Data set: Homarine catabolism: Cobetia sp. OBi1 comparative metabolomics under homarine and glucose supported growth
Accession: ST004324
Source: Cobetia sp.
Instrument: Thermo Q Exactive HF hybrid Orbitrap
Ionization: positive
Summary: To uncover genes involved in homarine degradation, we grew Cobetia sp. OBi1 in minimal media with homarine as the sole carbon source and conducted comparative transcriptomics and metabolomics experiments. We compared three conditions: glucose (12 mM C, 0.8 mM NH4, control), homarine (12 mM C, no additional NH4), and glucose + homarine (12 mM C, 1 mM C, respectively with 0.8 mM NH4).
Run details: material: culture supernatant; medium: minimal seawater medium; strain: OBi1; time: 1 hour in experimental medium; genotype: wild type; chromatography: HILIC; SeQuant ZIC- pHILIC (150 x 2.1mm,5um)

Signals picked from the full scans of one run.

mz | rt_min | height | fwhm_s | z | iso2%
156.139 | 1.96 | 3.8e5 | 16 | - | -
283.175 | 1.96 | 2.1e5 | 7 | - | -
202.098 | 1.96 | 1.8e5 | 34 | - | -
233.113 | 1.97 | 5.6e5 | 6 | - | -
200.165 | 1.97 | 2.8e5 | 13 | 1 | -
126.092 | 1.97 | 2.2e5 | 17 | - | -
278.171 | 1.97 | 1.9e5 | 6 | - | -
198.149 | 1.99 | 7.2e5 | 8 | 1 | -
216.160 | 1.99 | 3.8e5 | 7 | 1 | -
261.218 | 1.99 | 2.7e5 | 7 | - | -
125.096 | 1.99 | 1.6e5 | 8 | - | -
124.087 | 2.00 | 5.1e5 | 10 | - | -
143.107 | 2.00 | 3.5e5 | 7 | 1 | -
186.149 | 2.00 | 1.6e5 | 15 | - | -
102.092 | 2.02 | 7.1e5 | 8 | 1 | -
167.107 | 2.02 | 3.1e5 | 9 | 1 | -
256.176 | 2.03 | 4.5e5 | 7 | 1 | 18
185.117 | 2.03 | 1.8e5 | 9 | - | -
239.149 | 2.05 | 1.1e6 | 6 | 1 | 9
248.186 | 2.05 | 2.6e5 | 9 | 1 | -
80.050 | 2.05 | 2.2e5 | 5 | - | -
100.076 | 2.07 | 9.2e6 | 6 | 1 | -
257.027 | 2.07 | 4.2e5 | 6 | 1 | -
239.016 | 2.07 | 1.6e5 | 6 | 1 | -
174.055 | 2.08 | 3.9e5 | 5 | - | -
117.103 | 2.10 | 9.0e5 | 7 | 1 | -
172.133 | 2.10 | 7.6e5 | 8 | 1 | -
140.107 | 2.10 | 3.5e5 | 10 | 1 | -
174.113 | 2.10 | 2.7e5 | 9 | - | -
125.082 | 2.11 | 1.8e5 | 4 | - | -
155.118 | 2.13 | 6.8e5 | 6 | 1 | -
96.081 | 2.13 | 6.1e5 | 8 | - | -
140.034 | 2.13 | 4.0e5 | 5 | - | -
91.030 | 2.13 | 1.6e5 | 199 | - | -
114.092 | 2.14 | 6.9e7 | 6 | 1 | -
195.123 | 2.14 | 4.0e6 | 5 | 1 | -
227.176 | 2.14 | 1.7e6 | 5 | 1 | -
212.149 | 2.14 | 7.5e5 | 5 | 1 | -
130.159 | 2.14 | 6.4e5 | 312 | - | -
124.087 | 2.14 | 5.3e5 | 7 | - | -
138.092 | 2.14 | 4.6e5 | 14 | 1 | -
240.181 | 2.14 | 2.8e5 | 5 | - | -
115.089 | 2.14 | 2.7e5 | 5 | - | -
364.072 | 2.14 | 2.5e5 | 6 | - | -
196.108 | 2.14 | 2.4e5 | 4 | - | -
112.076 | 2.14 | 2.2e5 | 23 | - | -
143.118 | 2.14 | 1.6e5 | 7 | - | -
97.065 | 2.14 | 1.6e5 | 11 | - | -
111.092 | 2.16 | 7.9e5 | 26 | - | -
135.097 | 2.16 | 3.0e5 | 4 | - | -
180.102 | 2.16 | 2.4e5 | 33 | - | -
109.077 | 2.16 | 2.4e5 | 37 | - | -
211.144 | 2.17 | 2.6e5 | 8 | - | -
84.064 | 2.19 | 1.6e5 | 176 | - | -
184.134 | 2.20 | 4.7e5 | 20 | 1 | -
124.076 | 2.20 | 3.5e5 | 7 | - | -
280.176 | 2.20 | 2.6e5 | 5 | - | -
247.202 | 2.20 | 2.1e5 | 5 | - | -
217.107 | 2.20 | 1.8e5 | 5 | - | -
359.243 | 2.23 | 1.2e6 | 5 | - | -
174.055 | 2.23 | 1.2e6 | 5 | 1 | -
135.097 | 2.23 | 9.7e5 | 5 | 1 | -
158.118 | 2.23 | 7.8e5 | 6 | 1 | -
360.249 | 2.23 | 5.2e5 | 5 | 1 | -
146.060 | 2.23 | 4.5e5 | 5 | - | -
181.097 | 2.23 | 2.6e5 | 5 | - | -
155.107 | 2.23 | 2.2e5 | 5 | - | -
199.108 | 2.23 | 2.1e5 | 5 | - | -
216.123 | 2.23 | 2.1e5 | 5 | - | -
128.107 | 2.23 | 2.1e5 | 11 | - | -
267.145 | 2.23 | 1.7e5 | 5 | - | -
137.071 | 2.23 | 1.5e5 | 8 | - | -
232.155 | 2.23 | 1.5e5 | 5 | - | -
202.180 | 2.25 | 8.1e6 | 5 | 1 | -
151.097 | 2.25 | 3.2e6 | 4 | 1 | 8
138.055 | 2.25 | 2.8e6 | 5 | 1 | -
168.123 | 2.25 | 1.8e6 | 4 | 1 | 109
314.185 | 2.25 | 1.7e6 | 5 | - | -
152.071 | 2.25 | 1.7e6 | 5 | 1 | -
188.128 | 2.25 | 1.6e6 | 4 | 1 | -
233.186 | 2.25 | 1.3e6 | 3 | - | -
421.093 | 2.25 | 1.1e6 | 5 | 1 | 7
142.123 | 2.25 | 8.3e5 | 4 | - | -
315.191 | 2.25 | 7.4e5 | 5 | 1 | -
192.096 | 2.25 | 6.8e5 | 5 | - | -
132.102 | 2.25 | 5.2e5 | 8 | - | -
156.102 | 2.25 | 5.0e5 | 5 | - | -
71.061 | 2.25 | 4.8e5 | 6 | - | -
187.144 | 2.25 | 4.7e5 | 5 | - | -
124.112 | 2.25 | 4.7e5 | 4 | - | -
196.155 | 2.25 | 3.9e5 | 4 | - | -
168.102 | 2.25 | 3.5e5 | 5 | - | -
172.097 | 2.25 | 3.3e5 | 5 | - | -
197.129 | 2.25 | 3.0e5 | 4 | - | -
190.050 | 2.25 | 2.6e5 | 4 | - | -
89.060 | 2.25 | 2.5e5 | 4 | - | -
125.096 | 2.25 | 2.5e5 | 4 | - | -
182.081 | 2.25 | 2.4e5 | 5 | - | -
184.097 | 2.25 | 2.2e5 | 5 | - | -
193.103 | 2.25 | 2.2e5 | 5 | - | -
107.086 | 2.25 | 2.1e5 | 4 | - | -
200.128 | 2.25 | 2.1e5 | 6 | - | -
313.179 | 2.25 | 2.1e5 | 5 | - | -
214.144 | 2.25 | 2.1e5 | 17 | - | -
270.155 | 2.25 | 1.9e5 | 3 | - | -
196.097 | 2.25 | 1.9e5 | 5 | - | -
98.061 | 2.25 | 1.7e5 | 5 | - | -
198.113 | 2.25 | 1.7e5 | 6 | - | -
154.086 | 2.25 | 1.6e5 | 5 | - | -
210.113 | 2.25 | 1.6e5 | 5 | - | -
139.087 | 2.25 | 1.6e5 | 5 | - | -
218.139 | 2.25 | 1.4e5 | 4 | - | -
124.087 | 2.26 | 1.6e6 | 5 | 1 | -
144.102 | 2.26 | 8.8e5 | 7 | - | -
186.113 | 2.26 | 8.2e5 | 5 | 1 | -
88.040 | 2.26 | 8.0e5 | 4 | - | -
150.076 | 2.26 | 5.9e5 | 4 | - | -
125.082 | 2.26 | 4.6e5 | 6 | - | -
142.086 | 2.26 | 3.7e5 | 5 | - | -
160.097 | 2.26 | 2.5e5 | 5 | - | -
104.071 | 2.31 | 1.4e6 | 106 | - | -
125.071 | 2.31 | 3.4e5 | 29 | 1 | -
86.061 | 2.31 | 2.9e5 | 44 | - | -
477.205 | 2.31 | 2.5e5 | 32 | - | -
139.050 | 2.31 | 2.3e5 | 13 | - | -
106.087 | 2.31 | 1.7e5 | 133 | - | -
89.108 | 2.31 | 1.5e5 | 44 | - | -
261.088 | 2.32 | 7.3e5 | 45 | - | -
122.082 | 2.32 | 3.1e5 | 37 | - | -
121.040 | 2.32 | 2.7e5 | 10 | 1 | -
342.170 | 2.32 | 2.7e5 | 38 | - | -
277.062 | 2.35 | 3.3e5 | 39 | - | -
297.159 | 2.37 | 2.6e5 | 38 | - | -
62.061 | 2.38 | 1.5e5 | 117 | - | -
144.982 | 2.40 | 1.0e6 | 16 | 1 | 46
124.040 | 2.44 | 3.4e6 | 18 | 1 | -
72.082 | 2.44 | 5.1e5 | 115 | - | -
112.062 | 2.44 | 2.1e5 | 8 | - | -
172.076 | 2.46 | 1.3e6 | 27 | 1 | -
353.936 | 2.46 | 3.4e5 | 16 | - | -
70.066 | 2.46 | 2.7e5 | 89 | - | -
89.072 | 2.46 | 2.5e5 | 6 | - | -
355.935 | 2.46 | 1.5e5 | 16 | - | -
367.094 | 2.49 | 1.1e6 | 107 | 1 | -
116.107 | 2.49 | 3.3e5 | 21 | 1 | -
61.040 | 2.64 | 2.4e5 | 73 | - | -
96.045 | 2.72 | 8.3e5 | 26 | 1 | -
97.040 | 2.73 | 3.9e5 | 22 | 1 | -
324.077 | 2.73 | 2.3e5 | 137 | - | -
100.076 | 2.75 | 4.5e5 | 52 | - | -
309.041 | 2.81 | 8.0e5 | 138 | 1 | -
113.108 | 2.81 | 7.2e5 | 190 | - | -
69.046 | 2.83 | 1.9e5 | 20 | - | -
130.087 | 2.87 | 8.2e5 | 32 | - | -
122.082 | 2.87 | 2.4e5 | 6 | - | -
167.093 | 2.89 | 1.6e5 | 32 | - | -
148.097 | 3.03 | 1.8e5 | 23 | 1 | -
101.072 | 3.04 | 1.9e5 | 33 | - | -
111.092 | 3.10 | 8.0e5 | 99 | - | -
122.082 | 3.16 | 2.3e5 | 18 | - | -
126.067 | 3.16 | 1.8e5 | 26 | - | -
74.061 | 3.20 | 4.6e5 | 15 | 1 | -
122.082 | 3.27 | 2.3e5 | 16 | - | -
354.099 | 3.38 | 2.1e5 | 102 | - | -
111.056 | 3.43 | 4.1e5 | 23 | - | -
139.988 | 3.44 | 2.0e5 | 45 | - | -
61.040 | 3.46 | 2.4e5 | 47 | - | -
170.081 | 3.50 | 7.6e5 | 18 | 1 | -
341.104 | 3.50 | 5.6e5 | 113 | - | -
96.081 | 3.58 | 2.0e5 | 6 | - | -
100.076 | 3.64 | 3.6e5 | 8 | - | -
70.066 | 3.64 | 2.5e5 | 26 | - | -
99.068 | 3.67 | 1.5e5 | 5 | - | -
150.113 | 3.72 | 6.2e5 | 30 | 1 | -
411.109 | 3.72 | 2.1e5 | 20 | - | -
116.071 | 3.73 | 1.0e7 | 23 | 1 | -
98.061 | 3.73 | 5.7e5 | 24 | 1 | -
114.092 | 3.73 | 4.2e5 | 37 | - | -
100.076 | 3.73 | 3.6e5 | 6 | - | -
366.052 | 3.73 | 2.7e5 | 22 | - | -
96.081 | 3.79 | 2.0e5 | 18 | - | -
71.061 | 3.81 | 3.1e5 | 75 | - | -
172.097 | 3.81 | 2.3e5 | 27 | - | -
98.072 | 3.87 | 3.3e5 | 4 | - | -
73.077 | 3.87 | 2.6e5 | 4 | - | -
97.077 | 3.87 | 2.3e5 | 61 | - | -
112.087 | 3.87 | 1.5e5 | 4 | - | -
296.046 | 3.90 | 4.0e6 | 154 | - | -
61.040 | 3.91 | 3.3e5 | 80 | - | -
230.248 | 3.91 | 1.8e5 | 18 | 1 | -
297.050 | 3.95 | 1.7e5 | 125 | - | -
100.076 | 3.96 | 3.6e5 | 13 | - | -
72.082 | 3.96 | 2.8e5 | 5 | - | -
122.082 | 3.96 | 2.2e5 | 30 | - | -
96.081 | 3.96 | 1.8e5 | 54 | - | -
520.356 | 3.98 | 1.6e5 | 58 | 1 | -
208.101 | 3.99 | 3.5e5 | 12 | 1 | -
269.035 | 4.01 | 4.2e5 | 277 | - | -
100.076 | 4.05 | 3.5e5 | 66 | - | -
284.164 | 4.07 | 1.4e6 | 54 | 1 | -
144.077 | 4.08 | 3.5e5 | 122 | - | -
194.085 | 4.11 | 3.9e5 | 63 | 1 | -
122.082 | 4.11 | 2.4e5 | 19 | - | -
240.110 | 4.13 | 1.0e6 | 236 | - | -
241.102 | 4.13 | 5.5e5 | 213 | - | -
70.066 | 4.20 | 3.3e5 | 18 | 1 | -
139.050 | 4.20 | 3.0e5 | 29 | - | -
88.076 | 4.22 | 1.0e7 | 14 | 1 | -
338.057 | 4.23 | 5.4e5 | 14 | 1 | -
139.988 | 4.23 | 3.4e5 | 46 | - | -
60.065 | 4.28 | 2.0e5 | 79 | - | -
86.061 | 4.39 | 2.8e5 | 37 | - | -
383.153 | 4.40 | 2.2e5 | 34 | 1 | -
112.062 | 4.42 | 2.4e6 | 23 | 1 | -
239.139 | 4.42 | 4.8e5 | 65 | - | -
114.092 | 4.42 | 3.0e5 | 22 | - | -
277.199 | 4.43 | 1.5e5 | 408 | - | -
72.082 | 4.45 | 3.0e5 | 33 | - | -
99.056 | 4.48 | 2.1e5 | 36 | - | -
268.015 | 4.49 | 4.3e5 | 51 | - | -
71.061 | 4.49 | 3.1e5 | 121 | - | -
292.015 | 4.49 | 2.0e5 | 52 | - | -
250.988 | 4.52 | 5.2e6 | 55 | 1 | -
338.342 | 4.52 | 1.2e6 | 57 | 1 | 3
276.196 | 4.52 | 7.7e5 | 530 | - | -
265.004 | 4.52 | 5.5e5 | 63 | 1 | -
124.040 | 4.54 | 2.7e5 | 51 | 1 | -
154.050 | 4.54 | 2.7e5 | 40 | 1 | -
181.102 | 4.55 | 3.3e5 | 8 | - | -
97.077 | 4.57 | 1.7e5 | 24 | - | -
239.106 | 4.61 | 1.2e7 | 229 | - | -
273.089 | 4.63 | 1.5e5 | 26 | - | -
120.102 | 4.67 | 2.1e5 | 16 | - | -
284.197 | 4.69 | 3.2e5 | 151 | - | -
115.123 | 4.77 | 2.3e5 | 298 | - | -
96.045 | 4.78 | 3.8e6 | 23 | 1 | -
136.062 | 4.78 | 2.3e5 | 24 | - | -
114.092 | 4.81 | 2.7e5 | 8 | - | -
72.082 | 4.83 | 3.1e5 | 23 | - | -
128.131 | 4.84 | 2.4e5 | 10 | 1 | -
174.137 | 4.86 | 4.5e5 | 16 | - | -
354.099 | 4.86 | 2.0e5 | 169 | - | -
96.081 | 4.89 | 1.9e5 | 45 | - | -
225.033 | 4.90 | 3.1e5 | 17 | 1 | -
97.077 | 4.95 | 1.6e5 | 9 | - | -
114.092 | 5.03 | 2.7e5 | 123 | - | -
72.082 | 5.07 | 2.8e5 | 7 | 1 | -
114.055 | 5.09 | 1.7e5 | 23 | - | -
132.066 | 5.16 | 1.5e5 | 34 | - | -
143.084 | 5.20 | 4.0e5 | 5 | - | -
97.085 | 5.26 | 3.3e5 | 6 | - | -
144.066 | 5.33 | 9.1e5 | 22 | - | -
97.085 | 5.33 | 5.4e5 | 5 | - | -
104.071 | 5.35 | 7.2e5 | 5 | - | -
391.285 | 5.47 | 1.9e5 | 749 | - | -
95.069 | 5.47 | 1.8e5 | 31 | - | -
181.015 | 5.48 | 1.9e5 | 183 | - | -
88.076 | 5.50 | 8.8e5 | 13 | - | -
113.108 | 5.50 | 6.2e5 | 220 | - | -
178.986 | 5.50 | 4.3e5 | 178 | - | -
132.102 | 5.51 | 5.0e5 | 33 | 1 | -
125.083 | 5.53 | 2.0e5 | 68 | - | -
274.274 | 5.53 | 1.7e5 | 281 | - | -
141.984 | 5.54 | 1.7e5 | 127 | - | -
92.038 | 5.57 | 1.6e6 | 706 | - | -
193.002 | 5.57 | 6.9e5 | 170 | - | -
156.991 | 5.57 | 1.8e5 | 131 | - | -
141.074 | 5.59 | 1.1e8 | 26 | 1 | 2
142.080 | 5.59 | 3.2e7 | 27 | 1 | -
199.127 | 5.59 | 3.6e6 | 21 | - | -
200.134 | 5.59 | 1.0e6 | 22 | 1 | -
119.061 | 5.59 | 1.9e5 | 30 | - | -
91.030 | 5.59 | 1.6e5 | 267 | - | -
84.064 | 5.59 | 1.6e5 | 317 | - | -
97.085 | 5.60 | 1.1e6 | 24 | 1 | -
341.104 | 5.60 | 6.5e5 | 137 | - | -
140.068 | 5.62 | 4.6e5 | 25 | - | -
98.091 | 5.62 | 3.4e5 | 24 | - | -
139.988 | 5.65 | 4.4e5 | 143 | - | -
144.084 | 5.66 | 2.0e5 | 22 | - | -
207.018 | 5.68 | 1.0e6 | 187 | 1 | 46
194.998 | 5.68 | 2.9e5 | 127 | - | -
61.040 | 5.69 | 4.4e5 | 8 | - | -
139.123 | 5.69 | 2.6e5 | 462 | - | -
72.082 | 5.72 | 3.3e5 | 70 | - | -
61.040 | 5.79 | 9.0e5 | 6 | - | -
61.040 | 5.85 | 9.7e5 | 17 | - | -
339.265 | 5.92 | 2.4e5 | 159 | - | -
111.092 | 5.94 | 5.9e5 | 174 | 1 | -
180.982 | 5.94 | 1.7e5 | 169 | - | -
62.061 | 6.09 | 1.8e5 | 42 | - | -
71.061 | 6.18 | 2.6e5 | 113 | - | -
90.092 | 6.22 | 1.7e5 | 6 | - | -
61.040 | 6.28 | 3.3e5 | 21 | - | -
122.082 | 6.29 | 2.5e5 | 115 | - | -
72.082 | 6.38 | 3.4e5 | 25 | - | -
164.092 | 6.38 | 2.3e5 | 22 | - | -
125.071 | 6.38 | 1.7e5 | 41 | 1 | -
90.092 | 6.40 | 5.0e5 | 20 | 1 | -
128.071 | 6.42 | 1.5e5 | 25 | - | -
146.081 | 6.43 | 1.6e5 | 26 | - | -
100.076 | 6.48 | 3.6e5 | 136 | - | -
162.113 | 6.49 | 2.8e5 | 21 | - | -
140.034 | 6.49 | 1.5e5 | 18 | - | -
96.081 | 6.55 | 1.6e5 | 18 | - | -
106.087 | 6.57 | 1.8e5 | 143 | - | -
125.083 | 6.62 | 1.8e5 | 165 | - | -
148.097 | 6.66 | 2.5e5 | 19 | - | -
127.073 | 6.74 | 3.1e5 | 7 | - | -
86.061 | 6.82 | 2.0e5 | 37 | - | -
196.108 | 6.94 | 2.1e5 | 7 | - | -
127.073 | 6.95 | 5.8e5 | 19 | - | -
118.052 | 6.98 | 2.0e5 | 8 | - | -
116.052 | 6.98 | 2.0e5 | 20 | - | -
230.049 | 7.00 | 1.7e6 | 16 | 1 | 5
133.099 | 7.00 | 9.0e5 | 17 | 1 | -
87.094 | 7.00 | 3.2e5 | 19 | - | -
119.053 | 7.01 | 1.5e5 | 17 | - | -
117.049 | 7.03 | 9.1e6 | 18 | - | -
233.090 | 7.03 | 5.1e5 | 14 | 1 | -
355.147 | 7.03 | 2.3e5 | 22 | 1 | -
62.061 | 7.04 | 3.7e5 | 45 | - | -
118.123 | 7.06 | 4.3e5 | 9 | - | -
124.087 | 7.12 | 4.3e5 | 4 | - | -
96.081 | 7.12 | 1.5e5 | 204 | - | -
157.061 | 7.15 | 2.0e5 | 18 | - | -
88.076 | 7.16 | 9.7e5 | 232 | - | -
118.123 | 7.16 | 5.1e5 | 14 | - | -
72.082 | 7.16 | 4.0e5 | 38 | - | -
86.061 | 7.16 | 2.4e5 | 21 | - | -
102.092 | 7.16 | 1.7e5 | 338 | - | -
124.087 | 7.18 | 4.9e5 | 31 | - | -
95.061 | 7.18 | 1.9e5 | 301 | - | -
122.082 | 7.20 | 4.5e5 | 54 | - | -
106.087 | 7.20 | 2.7e5 | 112 | - | -
111.067 | 7.20 | 1.7e5 | 68 | - | -
62.061 | 7.23 | 4.7e5 | 11 | - | -
123.097 | 7.23 | 2.2e5 | 5 | - | -
181.012 | 7.24 | 6.8e7 | 20 | 1 | -
180.008 | 7.24 | 1.2e6 | 20 | - | -
139.050 | 7.27 | 9.2e5 | 15 | 1 | -
239.065 | 7.27 | 2.0e5 | 14 | - | -
119.992 | 7.29 | 1.6e5 | 18 | - | -
70.066 | 7.32 | 2.2e5 | 136 | - | -
123.097 | 7.33 | 4.0e5 | 6 | - | -
111.092 | 7.33 | 3.3e5 | 11 | - | -
177.055 | 7.33 | 3.1e5 | 653 | - | -
208.116 | 7.33 | 3.1e5 | 18 | - | -
223.097 | 7.33 | 2.7e5 | 649 | - | -
61.040 | 7.35 | 3.9e5 | 18 | - | -
191.090 | 7.35 | 2.9e5 | 20 | - | -
60.045 | 7.35 | 2.1e5 | 84 | - | -
125.071 | 7.38 | 1.5e5 | 198 | - | -
86.061 | 7.39 | 2.8e5 | 30 | - | -
124.100 | 7.41 | 2.1e7 | 17 | - | -
118.087 | 7.41 | 1.6e6 | 19 | 1 | -
123.097 | 7.41 | 5.1e5 | 11 | - | -
148.097 | 7.41 | 1.7e5 | 19 | - | -
182.154 | 7.42 | 2.3e5 | 15 | - | -
114.092 | 7.44 | 2.8e5 | 67 | - | -
123.103 | 7.45 | 2.0e5 | 18 | - | -
144.077 | 7.53 | 4.0e5 | 120 | - | -
241.102 | 7.59 | 6.9e5 | 121 | - | -
342.170 | 7.60 | 4.8e5 | 71 | - | -
239.106 | 7.63 | 1.5e7 | 130 | 1 | -
477.206 | 7.63 | 5.3e5 | 49 | - | -
171.113 | 7.65 | 1.0e6 | 228 | - | -
450.195 | 7.65 | 1.7e5 | 57 | 1 | 10
139.143 | 7.66 | 3.1e5 | 13 | 1 | -
60.065 | 7.66 | 2.3e5 | 6 | - | -
81.045 | 7.66 | 2.2e5 | 14 | - | -
127.051 | 7.71 | 1.5e6 | 14 | 1 | -
139.143 | 7.73 | 3.6e5 | 10 | 1 | -
81.045 | 7.73 | 2.5e5 | 10 | - | -
95.025 | 7.79 | 2.9e5 | 8 | - | -
300.159 | 7.79 | 1.5e5 | 44 | - | -
124.087 | 7.80 | 4.3e5 | 63 | - | -
284.164 | 7.82 | 8.6e5 | 96 | 1 | 6
213.099 | 7.82 | 3.2e5 | 256 | - | -
113.035 | 7.83 | 2.8e5 | 12 | - | -
72.082 | 7.85 | 3.3e5 | 22 | - | -
100.076 | 7.86 | 3.3e5 | 62 | - | -
112.062 | 7.86 | 2.3e5 | 9 | - | -
61.040 | 7.89 | 3.9e5 | 24 | - | -
499.188 | 7.92 | 2.6e5 | 36 | 1 | -
283.070 | 7.92 | 1.6e5 | 31 | - | -
190.108 | 7.94 | 6.6e5 | 134 | - | -
70.066 | 7.94 | 2.3e5 | 34 | - | -
72.082 | 7.95 | 3.5e5 | 7 | - | -
94.066 | 7.97 | 3.5e6 | 4 | 1 | -
196.108 | 7.97 | 5.0e5 | 4 | - | -
111.092 | 7.97 | 4.6e5 | 143 | 1 | -
141.074 | 7.97 | 4.6e5 | 4 | - | -
73.077 | 7.97 | 1.8e5 | 5 | - | -
277.062 | 8.00 | 6.9e5 | 68 | - | -
118.087 | 8.05 | 4.0e5 | 15 | - | -
72.082 | 8.06 | 3.8e5 | 8 | - | -
111.067 | 8.06 | 1.9e5 | 117 | - | -
159.077 | 8.08 | 4.7e5 | 17 | 1 | -
141.066 | 8.08 | 4.4e5 | 17 | 1 | -
